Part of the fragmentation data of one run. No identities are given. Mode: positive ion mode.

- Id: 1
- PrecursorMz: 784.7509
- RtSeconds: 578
# m/z (Th),Height
184.073,120
185.076,9
262.253,22
264.268,271
280.264,12
500.483,7
502.498,215
520.512,6
528.517,24
530.530,10
784.754,999

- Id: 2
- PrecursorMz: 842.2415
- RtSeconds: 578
# m/z (Th),Height
522.460,200
544.444,202
545.453,360
547.468,185
569.452,270
570.461,298
571.466,411
573.487,555
574.492,988
575.496,999
576.508,301
577.510,284
601.516,189
825.691,713

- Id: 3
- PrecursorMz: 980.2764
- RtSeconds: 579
# m/z (Th),Height
59.063,11
221.085,28
281.052,66
295.103,13
341.019,38
355.072,73
415.033,11
429.087,106
503.106,73
895.733,54
898.694,58
922.701,54
963.247,12
980.277,999

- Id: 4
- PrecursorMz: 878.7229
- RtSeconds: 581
# m/z (Th),Height
533.455,128
550.556,31
559.469,27
563.502,41
573.485,55
575.505,45
577.517,43
578.518,27
579.512,48
587.506,26
605.513,93
860.783,107
861.709,61
878.729,999

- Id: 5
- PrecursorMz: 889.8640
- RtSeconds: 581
# m/z (Th),Height
545.458,106
575.500,212
576.506,168
577.518,999
578.517,431
591.497,667
599.503,133
616.498,138
617.512,701
623.501,96
855.739,168
872.733,187
873.749,368
889.865,119

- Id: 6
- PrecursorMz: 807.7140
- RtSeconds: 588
# m/z (Th),Height
59.064,50
184.073,599
185.074,85
507.421,22
524.518,22
525.527,22
533.453,34
534.472,22
576.502,44
578.503,45
579.525,25
789.765,42
807.707,999

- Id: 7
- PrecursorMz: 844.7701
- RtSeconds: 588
# m/z (Th),Height
547.469,541
548.475,414
549.481,513
550.489,320
551.495,311
570.460,250
571.468,521
572.476,331
573.481,510
575.500,673
576.507,317
577.508,368
599.494,364
827.705,999

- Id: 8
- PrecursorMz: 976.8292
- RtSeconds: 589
# m/z (Th),Height
88.114,17
100.113,10
102.129,165
175.119,9
587.511,10
597.490,11
598.486,13
600.511,15
648.492,7
941.828,6
958.841,12
958.873,10
959.738,8
976.826,999

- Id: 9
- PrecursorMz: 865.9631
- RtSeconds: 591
# m/z (Th),Height
257.189,176
521.455,583
545.456,239
551.502,257
575.504,721
576.507,170
577.511,364
578.514,305
593.465,281
593.515,170
599.500,407
601.514,316
623.500,291
849.696,999

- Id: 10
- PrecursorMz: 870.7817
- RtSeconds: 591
# m/z (Th),Height
548.475,389
549.478,360
571.468,235
572.475,402
573.481,594
574.490,476
575.496,644
576.506,613
577.509,639
596.476,370
597.480,526
598.490,303
599.495,402
853.718,999

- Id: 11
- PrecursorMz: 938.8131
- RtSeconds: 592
# m/z (Th),Height
88.114,203
313.273,34
549.487,43
575.501,51
577.518,999
601.519,63
603.532,54
610.589,42
625.516,49
627.536,64
639.496,87
665.512,100
903.742,102
921.753,193

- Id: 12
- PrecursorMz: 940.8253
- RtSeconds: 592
# m/z (Th),Height
88.113,296
89.117,49
577.518,428
578.520,728
579.527,999
603.530,268
605.542,67
627.525,57
639.498,99
641.507,129
666.512,49
667.522,175
905.754,254
923.758,359

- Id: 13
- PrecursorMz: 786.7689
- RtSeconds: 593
# m/z (Th),Height
125.000,14
184.073,341
236.236,25
264.268,244
502.498,80
530.532,92
558.555,10
559.463,9
786.771,999

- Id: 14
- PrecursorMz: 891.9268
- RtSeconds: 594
# m/z (Th),Height
547.472,999
549.489,210
573.486,261
575.500,270
576.507,168
577.518,834
578.519,543
579.529,262
601.522,195
619.480,269
619.530,232
623.505,254
874.749,229
875.716,519

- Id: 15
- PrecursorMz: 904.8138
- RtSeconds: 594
# m/z (Th),Height
102.128,20
236.236,45
264.269,109
558.559,161
886.801,999
887.718,25
887.796,22

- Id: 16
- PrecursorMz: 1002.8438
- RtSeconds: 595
# m/z (Th),Height
102.129,183
175.119,113
176.118,13
176.127,8
573.479,8
575.505,8
623.505,46
624.499,7
695.507,24
844.745,12
861.779,13
967.876,10
968.800,9
1002.844,999

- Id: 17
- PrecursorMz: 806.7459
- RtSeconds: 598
# m/z (Th),Height
184.073,289
507.440,319
509.456,691
521.456,359
533.455,699
535.472,999
547.472,734
549.484,261
561.487,813
563.502,149
575.501,515
577.517,87
589.515,91
789.698,71

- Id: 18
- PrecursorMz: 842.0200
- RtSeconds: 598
# m/z (Th),Height
313.273,54
521.447,56
523.471,40
543.437,63
545.451,111
551.499,42
569.451,285
571.471,56
573.490,43
575.501,999
577.517,344
597.491,51
825.690,142
825.722,44

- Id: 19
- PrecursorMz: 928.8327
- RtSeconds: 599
# m/z (Th),Height
74.099,12
102.128,140
250.255,9
251.259,7
599.504,9
599.586,10
600.507,9
600.600,21
601.532,7
648.634,12
910.746,8
910.873,11
911.715,23
928.824,999

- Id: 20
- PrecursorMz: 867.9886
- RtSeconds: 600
# m/z (Th),Height
311.238,73
523.471,999
547.469,106
549.486,139
569.456,59
571.470,69
573.486,52
575.503,85
577.519,107
595.470,345
601.517,107
603.530,73
623.500,279
851.702,355

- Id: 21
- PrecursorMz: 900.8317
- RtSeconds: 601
# m/z (Th),Height
250.253,86
572.575,113
575.499,69
598.491,79
599.498,221
600.502,463
601.505,760
602.513,911
603.518,703
604.524,287
605.533,155
644.471,83
865.737,73
883.753,999

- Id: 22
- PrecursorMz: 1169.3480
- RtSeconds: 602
# m/z (Th),Height
59.064,26
281.039,14
371.102,20
870.743,45
870.772,20
871.751,53
875.717,6
921.764,57
925.740,13
1086.509,34
1169.339,999

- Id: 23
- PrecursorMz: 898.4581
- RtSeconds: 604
# m/z (Th),Height
575.500,208
576.508,306
577.510,287
598.492,394
599.498,577
600.508,569
601.512,727
602.523,472
603.526,496
624.508,194
625.512,265
626.523,167
627.527,212
881.751,999

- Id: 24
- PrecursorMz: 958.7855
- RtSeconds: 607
# m/z (Th),Height
264.268,118
612.605,190
613.518,28
630.612,21
940.845,999

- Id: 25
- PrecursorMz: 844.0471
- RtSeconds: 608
# m/z (Th),Height
233.191,48
264.267,42
523.470,133
545.456,149
547.469,206
549.486,152
551.501,42
571.472,436
573.485,275
575.502,196
577.518,999
587.589,42
599.505,93
827.710,156

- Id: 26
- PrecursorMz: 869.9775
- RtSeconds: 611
# m/z (Th),Height
287.238,79
313.276,117
523.474,143
549.486,999
551.501,349
571.472,267
573.486,539
575.503,763
577.518,377
597.484,860
599.506,387
601.525,94
603.535,279
853.727,636

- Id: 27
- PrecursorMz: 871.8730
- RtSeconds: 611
# m/z (Th),Height
261.222,40
263.237,69
313.274,43
337.273,35
549.487,42
573.485,523
575.500,999
577.516,290
599.500,861
601.516,467
603.533,30
837.730,89
855.741,652
869.983,36

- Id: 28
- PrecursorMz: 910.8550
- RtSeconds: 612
# m/z (Th),Height
561.487,167
563.501,481
575.502,518
577.516,204
587.503,154
589.517,835
601.517,148
611.501,430
613.518,439
625.517,483
637.518,616
651.532,298
892.846,849
893.758,999

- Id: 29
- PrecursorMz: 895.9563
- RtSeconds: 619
# m/z (Th),Height
264.267,685
265.271,279
293.221,50
311.235,70
313.279,76
551.504,999
575.498,383
577.520,163
597.487,67
599.513,78
612.606,262
613.605,546
623.500,568
879.737,196

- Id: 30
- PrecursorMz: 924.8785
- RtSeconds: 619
# m/z (Th),Height
313.259,191
315.269,78
339.289,107
575.502,609
577.517,691
578.523,504
601.518,215
603.533,545
625.517,833
627.533,459
651.532,906
653.550,97
889.763,100
907.772,999

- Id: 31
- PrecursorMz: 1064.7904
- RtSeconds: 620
# m/z (Th),Height
267.001,54
281.053,81
341.016,96
355.073,313
356.068,164
357.067,61
371.100,279
372.102,119
373.102,77
429.091,179
430.084,72
445.125,177
446.129,54
1064.803,999

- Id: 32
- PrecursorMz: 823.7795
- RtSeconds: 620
# m/z (Th),Height
523.472,139
524.475,273
549.482,522
550.489,999
551.503,196
552.505,380
577.520,120
578.523,314

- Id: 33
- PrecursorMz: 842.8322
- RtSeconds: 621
# m/z (Th),Height
264.267,200
364.342,5
575.527,6
586.589,162
784.581,11
824.589,8
840.176,8
842.831,999

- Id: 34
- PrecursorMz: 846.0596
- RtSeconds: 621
# m/z (Th),Height
313.280,65
547.460,252
547.483,149
547.512,71
549.474,568
549.495,318
551.484,86
573.489,966
575.507,999
577.504,172
577.533,115
601.506,134
601.530,168
829.734,271

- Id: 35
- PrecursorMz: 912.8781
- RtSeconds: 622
# m/z (Th),Height
264.267,116
563.502,249
575.501,222
577.520,223
589.517,316
599.500,99
613.517,439
615.535,359
625.521,204
627.534,248
639.533,469
653.549,113
894.855,999
895.769,804

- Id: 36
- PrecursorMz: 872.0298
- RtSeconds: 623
# m/z (Th),Height
261.223,31
263.235,28
313.273,69
339.290,34
549.497,46
551.502,295
573.487,348
574.497,60
575.500,999
577.519,341
599.502,838
601.518,219
855.737,331
855.793,39

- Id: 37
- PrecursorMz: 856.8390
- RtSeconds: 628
# m/z (Th),Height
250.253,36
264.269,114
378.377,9
535.504,8
572.579,10
573.478,8
577.523,17
586.598,6
600.512,12
600.607,137
601.512,32
839.745,11
853.995,8
856.846,999

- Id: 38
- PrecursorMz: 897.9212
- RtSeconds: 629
# m/z (Th),Height
264.267,131
265.270,78
551.504,119
575.502,193
576.506,222
577.516,999
599.504,325
600.506,77
601.524,147
613.614,143
624.502,139
625.520,300
880.745,154
881.763,167

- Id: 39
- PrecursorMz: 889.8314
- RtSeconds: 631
# m/z (Th),Height
264.268,116
576.505,148
589.519,388
590.522,753
591.533,260
592.538,509
601.517,244
602.522,485
603.534,125
604.536,253
615.531,122
616.538,283
871.866,999
872.778,166

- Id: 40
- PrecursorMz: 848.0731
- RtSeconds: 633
# m/z (Th),Height
263.235,40
549.485,404
550.488,22
551.506,302
574.479,39
575.501,999
576.503,40
577.516,403
603.522,26
603.545,49

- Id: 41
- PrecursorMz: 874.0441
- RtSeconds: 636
# m/z (Th),Height
263.237,27
573.487,32
574.489,41
575.502,999
576.505,121
577.518,751
578.523,24
599.502,35
600.505,85
601.518,943
602.521,38
603.534,123
856.743,49
857.754,120

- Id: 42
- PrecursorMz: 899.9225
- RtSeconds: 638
# m/z (Th),Height
576.509,138
577.518,754
578.522,637
579.531,196
599.501,244
600.505,410
601.519,999
602.518,381
603.532,431
625.521,112
626.520,326
627.535,310
882.754,455
883.782,107

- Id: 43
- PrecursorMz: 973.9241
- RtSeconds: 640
# m/z (Th),Height
88.113,999
89.072,25
89.116,111
577.522,25
970.781,28

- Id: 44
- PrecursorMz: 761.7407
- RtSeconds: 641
# m/z (Th),Height
71.089,7
95.085,7
109.104,11
151.150,7
184.074,161
185.079,40
219.210,9
237.222,24
239.236,123
255.230,37
257.250,22
505.496,17
523.524,14
761.734,999

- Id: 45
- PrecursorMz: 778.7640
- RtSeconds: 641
# m/z (Th),Height
239.236,129
255.232,38
761.737,999
778.764,297

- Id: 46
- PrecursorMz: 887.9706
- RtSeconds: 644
# m/z (Th),Height
575.497,125
577.519,774
587.536,255
588.532,608
589.524,999
590.558,663
591.534,341
601.516,381
602.522,317
603.535,384
605.548,651
615.529,237
631.563,900
870.793,360

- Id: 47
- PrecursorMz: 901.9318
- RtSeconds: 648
# m/z (Th),Height
575.502,84
576.514,39
577.516,164
578.522,135
601.517,459
602.523,671
603.533,999
604.536,321
605.549,168
627.538,46
628.533,161
629.550,149
884.774,182
885.798,66

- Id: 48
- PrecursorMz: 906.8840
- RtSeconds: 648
# m/z (Th),Height
576.508,241
577.515,458
578.521,672
579.525,633
603.535,278
604.538,671
605.543,854
606.552,999
607.556,982
608.570,222
609.571,231
631.567,278
632.568,702
633.572,799

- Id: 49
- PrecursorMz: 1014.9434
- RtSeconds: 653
# m/z (Th),Height
88.113,6
102.128,201
997.864,12
1014.941,999

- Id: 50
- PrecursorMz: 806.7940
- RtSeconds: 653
# m/z (Th),Height
184.072,131
239.236,23
255.231,23
267.268,88
789.769,999
806.791,346

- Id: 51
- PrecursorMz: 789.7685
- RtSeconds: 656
# m/z (Th),Height
184.073,209
185.075,37
186.077,10
237.220,19
239.234,26
255.235,19
265.259,12
267.268,49
519.475,22
533.537,11
648.467,16
648.514,22
649.515,64
789.769,999

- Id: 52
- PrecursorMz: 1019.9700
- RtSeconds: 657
# m/z (Th),Height
102.127,39
147.116,21
257.224,26
287.270,30
369.352,999
649.592,52
651.616,28
671.577,28
673.616,21
737.697,84
737.741,29
937.820,331
938.822,21
959.796,42

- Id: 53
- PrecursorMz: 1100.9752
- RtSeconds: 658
# m/z (Th),Height
489.429,10
545.459,12
551.500,21
575.506,38
577.519,264
601.522,12
603.531,17
801.698,289
803.715,30
827.713,454
828.716,12
829.735,9
1083.948,85
1100.979,999

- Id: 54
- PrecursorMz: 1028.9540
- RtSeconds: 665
# m/z (Th),Height
88.114,117
575.500,9
577.509,7
603.537,19
633.574,7
634.937,18
635.943,55
636.921,8
636.945,27
659.597,6
761.040,6
946.826,13
1025.695,8
1028.956,999

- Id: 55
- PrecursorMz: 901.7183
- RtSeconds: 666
# m/z (Th),Height
575.503,33
576.508,56
577.516,111
578.520,173
580.529,27
600.505,42
601.517,524
602.521,999
603.533,308
604.536,504
627.530,91
628.536,199
866.768,45
884.774,298

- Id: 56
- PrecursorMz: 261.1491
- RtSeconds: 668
# m/z (Th),Height
98.975,779
99.976,521
102.133,186
115.035,131
124.025,136
139.998,72
141.005,546
142.031,438
160.001,232
198.119,646
201.067,999
226.183,829
244.115,96

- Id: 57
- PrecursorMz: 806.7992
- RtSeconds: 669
# m/z (Th),Height
184.073,999
505.487,38
507.515,82
533.531,445
535.543,843
561.568,55
563.570,61
747.483,41
789.751,32
789.783,75
804.011,34
806.794,752

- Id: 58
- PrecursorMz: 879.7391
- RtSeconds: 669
# m/z (Th),Height
575.502,7
577.519,60
578.522,126
579.527,115
580.533,124
597.481,17
599.499,10
604.538,26
605.544,92
606.550,148
623.497,17
862.783,7
876.932,10
879.745,999

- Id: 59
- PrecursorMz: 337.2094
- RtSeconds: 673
# m/z (Th),Height
59.063,999
254.151,66
254.207,61
337.214,460

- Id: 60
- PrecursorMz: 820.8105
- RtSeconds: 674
# m/z (Th),Height
519.508,149
521.460,196
521.527,416
523.473,262
535.537,66
547.468,739
547.541,678
549.484,857
549.560,448
561.554,101
575.501,565
577.520,114
803.779,74
820.811,999

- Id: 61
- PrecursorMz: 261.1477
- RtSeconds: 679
# m/z (Th),Height
98.975,999
99.983,148
132.144,204
139.996,140
143.150,142
158.994,205
159.035,224
160.036,412
201.074,378
215.169,304
243.209,138
244.114,185
244.133,139
261.151,143

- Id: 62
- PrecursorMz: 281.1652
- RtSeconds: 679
# m/z (Th),Height
121.029,40
122.030,32
123.033,36
149.023,572
150.027,815
151.029,999
205.088,38
206.091,93
207.092,186
281.166,254

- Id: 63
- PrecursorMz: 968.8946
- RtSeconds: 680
# m/z (Th),Height
619.601,402
621.612,24
622.621,30
627.529,28
641.580,23
645.614,27
647.635,38
653.553,50
669.616,151
671.640,26
695.636,74
883.763,37
951.877,276
968.887,999

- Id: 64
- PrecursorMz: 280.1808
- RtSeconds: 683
# m/z (Th),Height
121.028,51
122.032,40
149.023,999
150.027,987
205.085,60
206.089,159

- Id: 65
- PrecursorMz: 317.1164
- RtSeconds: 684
# m/z (Th),Height
88.108,11
88.116,11
88.126,5
98.973,6
102.124,12
169.090,30
233.148,18
256.967,152
257.108,18
258.247,79
275.194,67
282.248,79
317.113,999

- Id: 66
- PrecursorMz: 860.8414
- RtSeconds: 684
# m/z (Th),Height
559.547,161
561.489,203
561.559,413
563.498,228
563.574,517
575.500,246
577.517,65
587.501,268
587.574,230
589.519,107
589.587,126
601.514,158
843.751,77
860.838,999

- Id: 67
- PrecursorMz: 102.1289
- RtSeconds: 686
# m/z (Th),Height
57.072,28
58.067,115
60.047,617
60.083,325
72.081,25
74.098,84
84.082,21
102.128,999

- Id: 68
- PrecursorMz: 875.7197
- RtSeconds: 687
# m/z (Th),Height
263.236,31
265.252,24
575.503,587
576.506,999
577.518,489
578.521,775
601.518,500
602.521,977
603.532,125
604.537,184
840.748,36
858.762,236
872.995,32

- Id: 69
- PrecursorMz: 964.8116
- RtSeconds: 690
# m/z (Th),Height
577.517,253
578.521,737
579.523,624
606.556,157
634.585,326
635.587,360
662.614,167
663.624,393
664.630,725
665.634,859
690.646,695
691.649,999
879.741,246
882.759,231

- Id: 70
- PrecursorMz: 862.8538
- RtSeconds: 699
# m/z (Th),Height
505.498,270
519.511,110
561.563,385
563.503,327
563.576,999
565.519,123
575.504,166
577.516,668
589.522,857
589.591,646
591.534,76
591.607,107
603.532,195
845.836,65

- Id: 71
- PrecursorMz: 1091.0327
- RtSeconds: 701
# m/z (Th),Height
257.246,25
551.503,61
561.521,22
563.536,53
577.523,95
623.506,24
745.705,123
789.722,62
791.744,697
817.764,999
819.760,22
819.793,42
1073.940,48
1074.003,166

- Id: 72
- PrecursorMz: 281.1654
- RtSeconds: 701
# m/z (Th),Height
121.028,42
122.032,39
123.034,40
149.023,544
150.027,766
151.028,999
205.085,27
206.089,77
207.091,150
281.164,188

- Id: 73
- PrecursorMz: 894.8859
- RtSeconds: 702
# m/z (Th),Height
549.485,52
551.504,63
565.554,45
573.484,39
575.500,57
579.535,83
593.585,850
597.482,27
607.562,77
621.486,27
621.616,999
877.718,33
877.852,173
894.876,570

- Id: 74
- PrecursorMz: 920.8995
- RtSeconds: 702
# m/z (Th),Height
575.501,222
577.515,113
591.568,36
593.586,130
599.500,30
605.548,138
619.600,485
621.616,999
623.503,55
647.503,58
647.632,704
903.739,55
903.869,192
920.892,602

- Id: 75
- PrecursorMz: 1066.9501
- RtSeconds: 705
# m/z (Th),Height
177.163,133
285.257,20
347.273,21
401.319,16
444.374,148
537.443,121
603.511,39
643.542,14
657.559,14
669.560,16
793.685,389
899.787,36
1049.926,434
1066.953,999

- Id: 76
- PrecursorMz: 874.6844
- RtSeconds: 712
# m/z (Th),Height
263.236,37
265.251,21
575.502,999
576.505,39
577.517,817
600.506,22
601.518,983
603.532,208
839.744,27
857.758,194
871.992,26

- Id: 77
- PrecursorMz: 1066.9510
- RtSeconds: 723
# m/z (Th),Height
177.163,58
269.226,16
321.256,20
347.269,13
361.290,9
405.356,10
444.374,54
537.444,79
577.491,9
603.514,25
669.556,12
793.681,275
1049.924,204
1066.948,999

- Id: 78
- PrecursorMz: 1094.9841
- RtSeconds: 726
# m/z (Th),Height
177.163,64
347.273,11
444.374,64
537.445,61
599.502,14
631.542,12
773.736,19
793.685,88
797.739,17
799.751,16
821.717,120
927.812,17
1077.954,270
1094.987,999

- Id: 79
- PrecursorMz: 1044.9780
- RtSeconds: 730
# m/z (Th),Height
521.453,7
549.488,76
575.501,14
577.519,78
603.533,35
631.561,6
717.673,7
745.703,181
747.717,10
771.716,208
773.739,69
799.748,35
1027.962,18
1044.990,999

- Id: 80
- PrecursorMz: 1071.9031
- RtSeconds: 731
# m/z (Th),Height
575.502,90
576.505,103
604.539,14
771.724,25
772.721,79
773.739,39
774.741,116
797.737,50
798.742,160
799.754,18
800.758,53
815.668,20
1054.981,40
1071.915,999

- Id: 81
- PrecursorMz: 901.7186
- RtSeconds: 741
# m/z (Th),Height
339.289,23
575.505,31
576.507,51
577.517,88
578.522,150
600.505,40
601.519,506
602.523,999
603.532,285
604.538,484
627.534,77
628.536,172
866.768,45
884.771,335

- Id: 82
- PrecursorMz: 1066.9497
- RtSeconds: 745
# m/z (Th),Height
177.164,59
269.226,18
347.274,24
405.350,13
537.446,68
603.515,73
617.526,10
643.548,12
657.561,18
669.563,12
793.684,206
899.784,23
1049.927,219
1066.953,999

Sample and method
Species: Mus musculus
This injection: medium: high fat diet for 10 weeks; method: QTOF positive mode; genotype: knockout; material: liver
Dataset: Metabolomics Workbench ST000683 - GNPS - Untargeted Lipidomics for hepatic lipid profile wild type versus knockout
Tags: Metabolomics Workbench, ST000683, MS analysis
